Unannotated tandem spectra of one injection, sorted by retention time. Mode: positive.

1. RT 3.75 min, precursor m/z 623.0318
393.971 20
413.977 13
415.972 12
455.987 17
475.993 21
477.990 38
540.006 96
541.010 11
558.018 32
623.032 100

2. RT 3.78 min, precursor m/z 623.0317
393.971 19
413.978 13
415.972 13
455.987 16
475.993 22
477.990 33
540.006 91
541.010 11
558.017 29
623.032 100

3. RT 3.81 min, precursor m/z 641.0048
158.906 11
311.001 12
408.896 11
481.071 11
489.856 12
582.016 24
592.318 12
602.022 100
641.005 31

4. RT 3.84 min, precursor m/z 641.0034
369.150 7
432.974 9
470.692 7
602.025 100
603.032 13
622.016 7
637.964 7

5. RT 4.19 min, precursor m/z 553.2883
148.003 31
413.260 11
484.249 16
500.213 13
501.226 11
502.257 12
518.225 27
536.232 100
537.239 26
538.239 12

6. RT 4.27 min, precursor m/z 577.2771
126.022 58
220.064 36
238.075 42
253.196 100
255.210 80
271.206 68
377.282 45
395.295 61
502.297 89
503.303 52

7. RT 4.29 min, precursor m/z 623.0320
393.970 20
413.976 12
415.972 15
455.987 16
475.995 18
477.989 33
540.006 97
541.007 10
558.016 30
623.032 100

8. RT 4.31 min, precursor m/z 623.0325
393.971 21
413.978 13
415.973 13
455.988 17
475.993 21
477.989 36
540.006 91
541.009 11
558.017 32
623.032 100

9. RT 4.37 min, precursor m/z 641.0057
132.988 12
255.020 13
475.983 13
602.030 100
603.025 23
622.024 15
641.006 13

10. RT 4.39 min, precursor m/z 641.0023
133.102 14
365.228 13
540.005 19
602.021 100
603.007 14
641.003 20

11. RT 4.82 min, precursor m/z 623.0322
331.953 12
393.971 22
413.978 14
415.973 14
455.987 19
475.992 20
477.990 38
540.006 100
558.017 32
623.032 99

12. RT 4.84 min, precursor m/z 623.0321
331.954 11
393.971 19
413.976 13
415.972 13
455.989 20
475.993 21
477.989 38
540.006 100
558.016 34
623.032 96

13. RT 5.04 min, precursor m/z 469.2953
215.184 12
229.197 8
321.260 11
322.255 8
339.268 32
397.272 45
414.301 100
415.301 32
416.312 8
454.293 35

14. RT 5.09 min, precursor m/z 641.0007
169.019 15
212.920 16
253.193 22
263.919 22
311.947 16
558.015 17
573.140 17
602.019 100

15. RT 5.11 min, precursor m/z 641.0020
164.915 25
538.014 22
538.845 19
581.254 21
582.021 20
602.023 100
603.027 22

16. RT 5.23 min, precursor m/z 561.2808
142.938 66
144.934 5
145.098 3
441.332 6
442.340 3
528.313 4
561.282 100

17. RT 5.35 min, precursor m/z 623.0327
393.971 21
413.977 12
415.973 14
455.988 18
475.994 20
477.990 35
540.006 96
541.009 14
558.018 31
623.032 100

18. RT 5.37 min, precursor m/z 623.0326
393.970 21
413.977 14
415.970 13
455.988 19
475.993 24
477.989 38
540.006 100
541.009 13
558.017 35
623.032 93

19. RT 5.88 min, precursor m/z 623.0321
393.971 24
413.977 16
415.971 13
455.987 20
475.993 27
477.991 42
540.006 99
541.009 12
558.017 34
623.033 100

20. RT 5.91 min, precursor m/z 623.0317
393.970 27
413.978 17
415.973 14
455.988 21
475.993 24
477.989 40
540.006 100
541.008 13
558.017 33
623.032 99

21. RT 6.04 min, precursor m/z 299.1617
158.190 82
175.094 17
184.205 17
186.221 60
299.161 100

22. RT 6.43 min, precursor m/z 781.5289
146.983 10
184.073 12
185.080 4
283.268 5
467.209 4
577.506 6
600.495 4
781.527 100

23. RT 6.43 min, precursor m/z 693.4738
184.074 2
539.997 1
602.018 1
690.517 1
693.475 100

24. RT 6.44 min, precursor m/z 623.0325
331.955 10
393.971 21
413.976 16
415.973 13
455.986 18
475.995 22
477.989 38
540.006 100
558.015 36
623.031 92

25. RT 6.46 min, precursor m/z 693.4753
133.089 4
184.074 4
252.852 3
372.876 3
693.476 100

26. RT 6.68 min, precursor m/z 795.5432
133.082 3
158.981 2
184.069 4
393.222 2
711.926 2
734.991 2
795.540 100

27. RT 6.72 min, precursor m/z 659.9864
133.086 100
175.102 7
177.111 51
178.117 13
221.139 11
265.161 9
371.227 9
415.252 15
459.283 20
460.288 8

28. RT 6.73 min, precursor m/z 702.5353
117.090 10
133.086 100
134.090 14
177.113 71
184.071 93
221.138 16
503.308 39
504.307 13
644.010 19
702.544 11

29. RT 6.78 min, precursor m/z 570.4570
133.086 100
177.113 43
178.113 10
195.123 10
327.201 9
371.227 57
372.231 9
509.281 9
531.260 18
532.259 13

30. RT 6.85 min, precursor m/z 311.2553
172.169 4
180.871 4
236.042 6
304.179 6
309.324 8
311.256 100

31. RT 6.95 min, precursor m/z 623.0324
393.969 21
413.978 14
415.973 12
455.987 19
475.994 24
477.990 39
540.006 100
541.008 12
558.016 32
623.032 86

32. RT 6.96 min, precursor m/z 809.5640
146.981 8
164.993 5
184.073 91
185.080 7
186.074 5
227.035 6
229.128 6
506.214 6
605.562 6
809.560 100

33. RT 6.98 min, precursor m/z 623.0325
331.953 14
393.971 27
413.978 17
455.988 20
475.993 23
477.988 40
540.006 100
541.011 13
558.015 33
623.032 98

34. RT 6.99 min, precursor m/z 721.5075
104.111 1
177.111 1
184.071 3
185.074 1
335.149 1
390.198 1
660.381 1
721.507 100

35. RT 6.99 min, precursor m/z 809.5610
146.983 5
184.072 100
185.076 9
625.508 4
627.544 4
628.528 5
809.554 48

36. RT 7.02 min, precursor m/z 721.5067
184.072 2
297.151 1
721.508 100

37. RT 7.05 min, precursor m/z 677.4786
133.085 2
177.113 2
184.072 6
231.051 1
283.196 1
347.285 1
349.272 2
675.368 1
677.479 100

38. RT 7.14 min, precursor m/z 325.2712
173.999 5
310.315 5
325.272 100

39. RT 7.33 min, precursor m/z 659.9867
107.050 15
163.111 22
219.176 15
267.121 94
268.126 28
323.185 100
324.184 27
415.176 21
471.242 18
527.302 14

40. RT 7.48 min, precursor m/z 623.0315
331.954 10
393.971 18
413.976 14
415.972 11
455.987 16
475.994 21
477.990 32
540.007 87
558.018 30
623.032 100

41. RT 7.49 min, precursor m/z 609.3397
184.073 5
188.104 3
255.129 3
311.308 4
553.192 3
609.339 100

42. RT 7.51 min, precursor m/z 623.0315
393.971 22
413.976 13
415.973 13
455.986 19
475.993 18
477.988 38
540.005 100
541.007 10
558.016 30
623.031 89

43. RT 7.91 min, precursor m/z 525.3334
227.203 3
258.280 3
467.298 4
522.599 11
523.595 5
525.331 100

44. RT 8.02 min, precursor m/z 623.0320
393.970 25
413.977 15
415.974 16
455.987 22
475.992 22
477.989 38
540.006 100
541.008 13
558.018 31
623.032 87

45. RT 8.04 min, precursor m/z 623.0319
393.970 24
413.976 15
415.972 14
455.988 18
475.993 23
477.988 41
540.007 100
541.010 12
558.018 36
623.032 95

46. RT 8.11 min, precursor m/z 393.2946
149.023 100
150.023 8
167.033 7
170.969 5
185.075 6
272.140 5
281.169 17
390.390 5
393.296 38

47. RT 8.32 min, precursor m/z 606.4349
163.079 31
177.128 47
190.128 36
217.126 37
258.152 58
276.157 100
277.163 41
322.173 31
336.180 57
434.288 31

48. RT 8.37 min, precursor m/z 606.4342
173.111 11
177.129 9
276.159 48
304.149 9
322.164 100
323.172 17
388.301 9
434.292 24
546.408 9
606.430 22

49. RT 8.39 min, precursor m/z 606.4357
217.119 10
262.145 12
276.158 43
277.162 18
304.156 40
322.165 100
323.177 10
434.298 15
435.295 11
546.411 11

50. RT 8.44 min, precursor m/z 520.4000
163.113 15
191.105 33
209.116 12
232.133 12
250.145 100
251.146 19
278.141 23
296.148 21
408.268 8
520.401 15

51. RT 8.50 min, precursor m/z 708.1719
169.054 8
184.075 36
227.044 7
300.059 12
301.063 7
304.027 10
358.073 10
361.013 7
432.094 8
708.172 100

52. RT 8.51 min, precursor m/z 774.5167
175.134 10
184.074 100
185.080 10
288.162 9
306.167 8
334.177 7
355.063 9
714.491 10
758.551 6
774.506 50

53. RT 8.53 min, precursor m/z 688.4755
184.076 20
234.147 11
251.095 20
262.148 7
308.151 12
465.219 8
516.318 8
628.456 27
629.468 10
688.474 100

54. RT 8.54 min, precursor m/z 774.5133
117.090 5
175.132 6
184.073 100
185.080 9
260.173 5
334.165 12
352.180 6
447.294 4
714.487 10
774.511 12

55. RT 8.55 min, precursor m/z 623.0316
393.969 23
413.977 15
415.972 13
455.988 21
475.994 25
477.989 42
540.005 99
541.008 13
558.016 34
623.032 100

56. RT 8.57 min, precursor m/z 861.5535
163.112 14
415.175 100
416.179 18
471.237 71
472.240 21
527.300 81
528.304 21
563.227 19
619.290 14
675.355 13

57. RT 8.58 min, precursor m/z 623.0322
393.970 20
413.978 14
415.972 13
455.986 20
475.994 21
477.989 37
540.006 100
541.008 12
558.016 30
623.031 98

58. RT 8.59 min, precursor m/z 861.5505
415.177 100
416.180 42
471.238 83
472.243 20
527.304 68
528.305 25
563.227 15
583.369 15
619.286 16
675.352 19

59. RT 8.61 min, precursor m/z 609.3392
205.144 7
263.200 9
606.408 5
609.339 100

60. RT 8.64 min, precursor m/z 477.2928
135.087 6
147.118 13
253.043 100
254.045 12
271.057 16
294.070 11
309.104 41
310.106 8
327.109 7
365.163 16

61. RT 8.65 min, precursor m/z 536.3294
147.113 11
253.043 34
281.290 16
282.281 100
283.285 28
299.309 12
309.109 59
310.113 15
365.171 40
366.174 10

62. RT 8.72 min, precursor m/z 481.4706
198.187 8
225.235 15
226.215 100
227.219 24
243.245 13
281.299 16
282.280 91
283.282 23
284.289 7
299.307 13

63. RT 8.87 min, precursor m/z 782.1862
146.985 14
184.073 100
223.063 10
301.052 9
355.069 7
356.072 7
357.073 11
577.525 7
599.501 7
782.191 30

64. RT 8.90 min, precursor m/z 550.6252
121.099 7
282.279 11
294.254 5
298.341 7
299.352 5
311.309 5
493.992 12
548.450 4
550.627 100

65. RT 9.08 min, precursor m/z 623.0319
393.970 24
413.976 14
415.973 13
455.987 19
475.994 22
477.990 40
540.006 97
541.008 13
558.017 34
623.032 100

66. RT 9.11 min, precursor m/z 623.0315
393.971 23
413.976 14
415.973 14
455.986 18
475.994 24
477.989 37
540.007 100
541.007 15
558.017 35
623.033 99

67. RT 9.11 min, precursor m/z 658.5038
207.056 6
416.239 7
432.247 8
434.260 12
544.364 12
546.370 19
547.381 8
655.567 9
656.485 29
658.501 100

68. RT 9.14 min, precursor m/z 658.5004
137.134 4
227.091 6
240.125 3
293.135 4
377.264 5
434.251 14
492.204 3
546.381 32
547.383 9
658.500 100

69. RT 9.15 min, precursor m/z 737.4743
184.076 9
193.132 4
243.132 5
271.073 4
308.153 5
317.182 4
345.188 5
575.427 7
735.487 7
737.473 100

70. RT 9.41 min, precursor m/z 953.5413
163.111 14
415.175 16
563.230 100
564.231 29
619.291 53
620.291 18
675.355 45
676.357 19
731.415 33
732.416 16

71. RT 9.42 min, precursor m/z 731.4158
107.053 11
149.061 19
150.062 4
163.112 100
164.116 12
205.122 20
563.225 5
569.316 13
570.312 5
731.418 59

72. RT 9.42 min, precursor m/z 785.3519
107.050 51
149.056 25
163.112 30
184.074 52
219.173 35
563.227 100
564.232 26
619.284 23
620.287 17
620.331 9

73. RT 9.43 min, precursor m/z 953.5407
163.112 16
415.174 22
563.228 100
564.232 26
619.291 63
620.294 27
675.351 34
676.354 14
731.415 30
732.422 20

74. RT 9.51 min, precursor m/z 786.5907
184.073 100
185.072 4
784.560 9
786.581 16

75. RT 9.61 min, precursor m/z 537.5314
175.016 5
279.282 7
280.263 33
281.269 11
281.289 10
282.278 100
283.283 20
297.292 5
299.305 5

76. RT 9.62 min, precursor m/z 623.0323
331.954 11
393.970 21
413.978 14
415.973 14
455.988 18
475.994 22
477.991 34
540.006 99
558.016 30
623.032 100

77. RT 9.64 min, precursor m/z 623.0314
393.971 20
413.976 16
415.974 13
455.987 21
475.994 23
477.989 36
540.006 100
541.009 13
558.018 31
623.032 94

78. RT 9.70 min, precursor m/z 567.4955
163.155 4
281.293 8
282.279 68
283.280 15
299.301 16
309.329 17
310.311 61
311.309 9
327.334 5
567.495 100

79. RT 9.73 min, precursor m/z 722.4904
439.204 16
495.265 88
496.268 29
551.328 100
552.332 33
607.391 82
608.394 35
663.454 48
664.457 20
685.436 30

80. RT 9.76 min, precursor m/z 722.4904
439.203 19
495.266 93
496.268 27
551.328 100
552.331 32
607.391 79
608.394 32
663.454 39
664.455 18
685.435 24

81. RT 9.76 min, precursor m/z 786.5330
124.087 100
125.085 16
184.073 11
495.265 35
496.269 13
551.327 46
552.333 19
607.390 40
608.394 18
663.454 20

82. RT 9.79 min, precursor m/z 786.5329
124.087 76
125.085 23
184.072 100
495.263 25
551.332 29
552.336 7
559.515 8
607.388 22
608.389 10
663.450 9

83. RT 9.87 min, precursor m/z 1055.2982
167.054 36
225.041 29
239.095 91
240.095 32
299.062 93
300.063 23
301.062 25
355.069 100
356.068 36
359.029 31

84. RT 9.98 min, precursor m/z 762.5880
135.116 5
184.073 100
308.145 5
380.220 6
492.331 14
494.341 7
538.338 6
606.461 6
651.466 5
762.592 37

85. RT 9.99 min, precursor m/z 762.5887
111.121 5
184.072 100
283.266 10
306.131 6
318.211 5
538.339 12
650.456 9
651.444 5
760.615 5
762.581 35

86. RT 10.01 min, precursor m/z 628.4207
311.080 25
336.121 17
529.325 20
530.323 35
543.330 19
572.371 100
573.373 47
574.374 40
587.395 28
588.409 27

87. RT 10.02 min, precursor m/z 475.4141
107.050 100
108.051 5
121.064 5
149.060 45
163.112 57
205.121 5
473.337 5

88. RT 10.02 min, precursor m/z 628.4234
311.076 24
529.319 32
530.329 23
543.342 23
572.372 100
573.367 25
574.366 44
587.399 21
588.398 23
605.410 20

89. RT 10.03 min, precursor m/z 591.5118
107.050 100
108.054 10
149.060 87
163.111 33
167.071 27
205.120 11
219.174 11
310.307 16
327.339 6
589.427 5

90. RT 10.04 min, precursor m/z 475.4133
107.050 100
108.052 18
121.066 5
147.082 6
149.060 24
163.111 47
187.110 5
207.134 4
251.049 5
473.356 7

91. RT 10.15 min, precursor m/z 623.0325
393.971 21
413.980 17
415.971 16
455.987 16
475.993 22
477.988 38
540.006 85
541.009 11
558.017 29
623.032 100

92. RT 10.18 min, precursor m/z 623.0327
393.970 26
413.979 17
415.973 12
455.988 22
475.993 23
477.989 41
540.006 100
541.009 13
558.016 35
623.032 86

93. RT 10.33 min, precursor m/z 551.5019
115.963 7
133.094 8
133.975 6
175.983 7
270.243 5
282.279 11
296.260 7
551.500 100

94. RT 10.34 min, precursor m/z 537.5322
220.998 5
253.046 5
256.267 11
281.291 19
282.279 100
283.277 16
297.130 4
299.305 17
310.315 6

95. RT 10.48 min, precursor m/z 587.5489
135.121 6
176.003 5
355.077 5
427.196 5
475.983 7
558.010 10
585.451 8
585.528 10
586.047 6
587.544 100

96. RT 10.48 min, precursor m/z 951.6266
224.074 5
317.154 14
318.169 5
374.207 9
419.067 5
430.279 7
785.049 5
951.630 100

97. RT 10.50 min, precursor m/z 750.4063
709.380 100
710.383 42
711.381 48
712.381 13

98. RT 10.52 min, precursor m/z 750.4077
709.380 100
710.383 43
711.378 49
712.381 17

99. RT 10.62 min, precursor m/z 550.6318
168.115 6
225.049 9
236.105 6
286.279 6
494.016 6
547.372 7
550.631 100

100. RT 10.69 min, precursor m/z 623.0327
351.961 13
393.970 19
413.975 17
415.974 15
455.986 19
475.991 24
477.989 31
540.005 100
558.015 34
623.034 89

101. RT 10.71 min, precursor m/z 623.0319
331.953 13
393.972 17
413.977 18
415.977 13
455.987 17
475.991 18
477.990 37
540.007 100
558.017 26
623.032 92

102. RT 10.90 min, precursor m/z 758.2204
167.056 36
184.073 16
225.042 18
239.092 28
299.062 100
300.065 22
344.979 14
355.071 28
359.029 33
415.034 26

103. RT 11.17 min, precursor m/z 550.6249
169.068 6
193.017 5
201.061 6
298.343 12
415.296 6
489.019 6
550.627 100

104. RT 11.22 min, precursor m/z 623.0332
393.969 19
413.979 27
455.989 18
475.996 23
477.990 27
540.006 99
541.000 14
558.014 40
621.411 17
623.031 100

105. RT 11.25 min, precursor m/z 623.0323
351.961 12
393.969 22
413.981 31
415.972 20
455.986 20
475.992 16
477.989 39
540.008 100
558.015 24
623.032 94

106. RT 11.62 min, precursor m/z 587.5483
115.966 11
205.198 5
325.032 5
351.154 5
558.006 5
569.510 7
587.550 100

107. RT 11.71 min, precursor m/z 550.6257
297.127 6
298.343 11
315.255 5
550.626 100

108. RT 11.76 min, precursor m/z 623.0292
331.955 18
393.970 27
413.973 16
455.982 21
475.992 41
477.993 55
540.009 100
558.013 32
559.030 20
623.030 82

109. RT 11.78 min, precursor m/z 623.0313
393.966 13
413.976 17
415.967 21
455.989 15
475.997 22
477.992 33
540.005 85
558.016 24
621.418 13
623.033 100

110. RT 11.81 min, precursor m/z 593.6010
267.026 5
282.283 9
309.331 20
310.315 100
311.311 23
327.338 20
338.342 7

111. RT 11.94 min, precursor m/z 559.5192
158.966 9
186.962 5
361.155 5
502.363 5
557.344 6
557.424 9
559.521 100

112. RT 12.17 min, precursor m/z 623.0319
216.922 15
393.967 17
413.980 24
415.970 13
455.987 17
475.988 22
477.987 50
540.003 89
558.015 32
623.032 100

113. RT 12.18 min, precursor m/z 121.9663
106.066 67
107.069 100
108.069 29
120.054 25

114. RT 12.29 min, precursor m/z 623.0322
393.970 19
413.976 12
415.973 16
455.986 23
475.994 26
477.991 35
540.007 100
541.008 10
558.015 28
623.032 98

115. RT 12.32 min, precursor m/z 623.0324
331.954 10
393.972 21
413.977 15
415.972 13
455.989 18
475.993 20
477.989 42
540.006 100
558.016 32
623.031 96

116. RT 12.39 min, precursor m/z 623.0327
393.972 22
413.976 14
415.973 14
455.988 20
475.994 21
477.990 35
540.006 100
541.008 14
558.016 31
623.033 97

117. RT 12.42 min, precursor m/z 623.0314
331.954 13
393.970 24
413.977 18
415.972 13
455.989 23
475.994 26
477.990 37
540.006 100
558.017 37
623.032 97

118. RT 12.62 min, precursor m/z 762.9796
540.003 37
602.022 63
677.966 98
678.958 21
693.966 20
695.978 100
705.984 19
721.968 67
722.956 18
739.970 56

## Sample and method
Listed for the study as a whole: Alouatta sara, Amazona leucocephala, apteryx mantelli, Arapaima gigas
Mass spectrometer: maXis
Extract: methanol, 6x diluted
Method: Kinetex Polar C18, qTOF maXis, positive mode
Project: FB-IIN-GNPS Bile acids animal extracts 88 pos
